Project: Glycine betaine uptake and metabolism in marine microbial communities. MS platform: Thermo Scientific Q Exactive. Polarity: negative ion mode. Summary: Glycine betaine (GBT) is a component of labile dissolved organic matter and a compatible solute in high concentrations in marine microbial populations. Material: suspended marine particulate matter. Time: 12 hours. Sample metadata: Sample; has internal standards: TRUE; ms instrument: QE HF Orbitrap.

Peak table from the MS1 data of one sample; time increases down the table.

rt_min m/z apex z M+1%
11.19 82.029 5.3e5 - -
11.19 99.019 3.1e5 - -
11.19 138.019 1.8e5 - -
11.19 164.034 1.6e5 - -
11.19 129.055 1.0e5 - -
11.21 118.040 6.2e5 - -
11.21 157.051 5.7e5 - -
11.21 134.035 5.0e5 - -
11.21 91.058 4.3e5 - -
11.21 93.008 2.6e5 - -
11.22 155.058 7.2e5 - -
11.22 80.916 1.6e5 - -
11.24 116.933 1.3e5 - -
11.28 181.014 2.1e5 - -
11.28 102.055 1.1e5 - -
11.31 100.003 1.1e5 - -
11.31 199.170 1.0e5 - -
11.33 65.013 1.1e6 - -
11.33 163.062 9.4e5 - -
11.33 92.024 9.0e5 - -
11.33 148.051 7.5e5 - -
11.33 186.078 6.3e5 - -
11.33 68.013 5.9e5 - -
11.33 175.061 5.1e5 - -
11.33 150.066 5.0e5 - -
11.33 108.019 4.4e5 - -
11.33 177.077 4.2e5 - -
11.33 147.067 4.1e5 - -
11.33 138.066 4.0e5 - -
11.33 173.082 3.9e5 - -
11.33 110.035 3.4e5 - -
11.33 202.073 3.1e5 - -
11.33 216.089 3.0e5 - -
11.33 134.071 2.4e5 - -
11.33 121.040 2.4e5 - -
11.33 225.089 2.3e5 - -
11.33 92.049 2.1e5 - -
11.33 96.055 2.1e5 - -
11.33 205.159 2.0e5 - -
11.33 146.035 2.0e5 - -
11.33 190.073 1.9e5 - -
11.33 111.019 1.7e5 - -
11.33 312.130 1.7e5 - -
11.33 108.055 1.5e5 - -
11.34 60.870 7.9e5 - -
11.34 226.054 3.9e5 - -
11.34 61.998 2.1e5 - -
11.34 227.908 1.9e5 - -
11.34 112.998 1.7e5 - -
11.34 128.034 1.2e5 - -
11.36 82.040 6.6e5 - -
11.36 172.062 2.6e5 - -
11.36 203.093 1.7e5 - -
11.36 103.998 1.5e5 - -
11.36 166.061 1.4e5 - -
11.37 171.138 2.1e5 - -
11.37 280.104 1.4e5 - -
11.37 85.028 1.0e5 - -
11.39 131.035 8.8e5 - -
11.39 120.056 6.7e5 - -
11.39 121.051 6.7e5 - -
11.39 118.040 6.7e5 - -
11.39 171.067 6.2e5 - -
11.39 157.051 6.2e5 - -
11.39 159.067 6.1e5 - -
11.39 105.045 5.9e5 - -
11.39 133.051 5.9e5 - -
11.39 122.035 5.5e5 - -
11.39 130.040 5.2e5 - -
11.39 90.009 4.8e5 - -
11.39 162.066 3.4e5 - -
11.39 198.078 3.0e5 - -
11.39 187.062 2.5e5 - -
11.39 146.071 2.5e5 - -
11.39 144.056 2.5e5 - -
11.39 243.099 2.2e5 - -
11.39 160.051 1.7e5 - -
11.40 215.074 2.3e5 - -
11.40 222.914 1.8e5 - -
11.42 145.061 2.5e5 - -
11.42 117.018 1.5e5 - -
11.42 141.000 1.2e5 - -
11.43 137.035 1.1e5 - -
11.46 75.993 1.8e5 - -
11.46 164.034 1.2e5 - -
11.48 331.115 2.2e5 - -
11.48 89.013 1.9e5 - -
11.48 89.023 8.7e4 - -
11.49 227.910 2.3e5 - -
11.49 61.037 2.3e5 - -
11.49 133.059 9.7e4 - -
11.51 61.027 2.9e5 - -
11.51 228.932 1.5e5 - -
11.51 61.009 1.5e5 - -
11.51 100.039 1.2e5 - -
11.52 91.029 1.1e6 - -
11.52 65.013 9.8e5 - -
11.52 92.024 7.3e5 - -
11.52 136.051 6.1e5 - -
11.52 133.051 4.9e5 - -
11.52 110.035 4.6e5 - -
11.52 95.024 4.4e5 - -
11.52 189.077 3.4e5 - -
11.52 138.066 2.8e5 - -
11.52 210.059 1.8e5 - -
11.52 125.034 1.4e5 - -
11.52 201.077 1.4e5 - -
11.52 157.011 1.3e5 - -
11.54 122.966 1.2e5 - -
11.55 60.869 5.8e5 - -
11.55 188.056 1.3e5 - -
11.57 132.983 2.3e5 - -
11.58 61.002 7.1e5 - -
11.58 80.010 1.8e5 - -
11.58 96.959 1.2e5 - -
11.61 90.970 1.1e6 - -
11.61 61.027 3.3e5 - -
11.61 156.942 2.2e5 - -
11.61 101.034 1.3e5 - -
11.63 171.006 1.9e5 - -
11.63 237.124 1.2e5 - -
11.64 142.980 1.5e5 - -
11.66 214.080 2.2e5 - -
11.66 61.005 1.4e5 - -
11.67 60.980 8.2e5 - -
11.67 318.096 2.3e5 - -
11.67 139.031 1.4e5 - -
11.72 61.001 8.7e5 - -
11.72 171.067 7.8e5 - -
11.72 68.013 6.8e5 - -
11.72 92.024 6.7e5 - -
11.72 150.066 4.8e5 - -
11.72 134.035 4.6e5 - -
11.72 175.061 4.5e5 - -
11.72 122.035 3.9e5 - -
11.72 149.046 3.5e5 - -
11.72 124.050 3.3e5 - -
11.72 111.055 3.3e5 - -
11.72 138.066 2.2e5 - -
11.72 93.008 1.9e5 - -
11.72 198.078 1.8e5 - -
11.72 190.073 1.6e5 - -
11.72 172.976 1.4e5 - -
11.72 146.035 1.2e5 - -
11.73 60.957 2.7e5 - -
11.73 60.973 1.7e5 - -
11.73 100.003 1.1e5 - -
11.75 65.013 9.2e5 - -
11.75 82.029 5.4e5 - -
11.75 66.009 4.4e5 - -
11.75 61.027 2.6e5 - -
11.77 352.044 2.7e5 - -
11.77 72.008 1.7e5 - -
11.77 560.875 1.4e5 - -
11.78 76.990 2.6e5 - -
11.79 93.033 3.8e5 - -
11.79 112.998 1.8e5 - -
11.79 100.039 1.4e5 - -
11.81 61.016 9.1e5 - -
11.82 227.907 2.2e5 - -
11.84 63.999 1.8e5 - -
11.84 85.028 1.6e5 - -
11.84 103.002 1.4e5 - -
11.84 404.104 1.1e5 - -
11.86 500.203 9.7e5 - -
11.86 102.055 8.4e5 - -
11.86 147.067 1.9e5 - -
11.86 375.131 1.7e5 - -
11.86 202.003 1.6e5 - -
11.86 173.046 1.3e5 - -
11.86 172.062 1.2e5 - -
11.87 128.034 8.4e5 - -
11.87 416.145 5.7e5 - -
11.87 161.045 5.4e5 - -
11.87 168.027 4.0e5 - -
11.90 352.146 5.6e5 - -
11.90 341.109 4.2e5 - -
11.90 186.025 2.6e5 - -
11.90 389.126 2.6e5 - -
11.90 138.066 2.2e5 - -
11.90 211.037 1.7e5 - -
11.90 88.003 1.7e5 - -
11.90 149.046 1.6e5 - -
11.92 415.141 1.4e5 - -
11.96 355.153 1.3e5 - -
11.98 61.017 1.0e6 - -
11.98 60.869 6.6e5 - -
11.98 199.170 1.2e5 - -
12.04 60.983 7.8e5 - -
12.04 61.027 2.9e5 - -
12.04 293.175 1.2e5 - -
12.05 91.029 9.0e5 - -
12.05 145.051 8.0e5 - -
12.05 92.024 6.4e5 - -
12.05 66.008 5.9e5 - -
12.05 87.019 2.1e5 - -
12.07 136.051 5.4e5 - -
12.07 107.043 3.5e5 - -
12.07 90.008 3.0e5 - -
12.07 107.024 2.5e5 - -
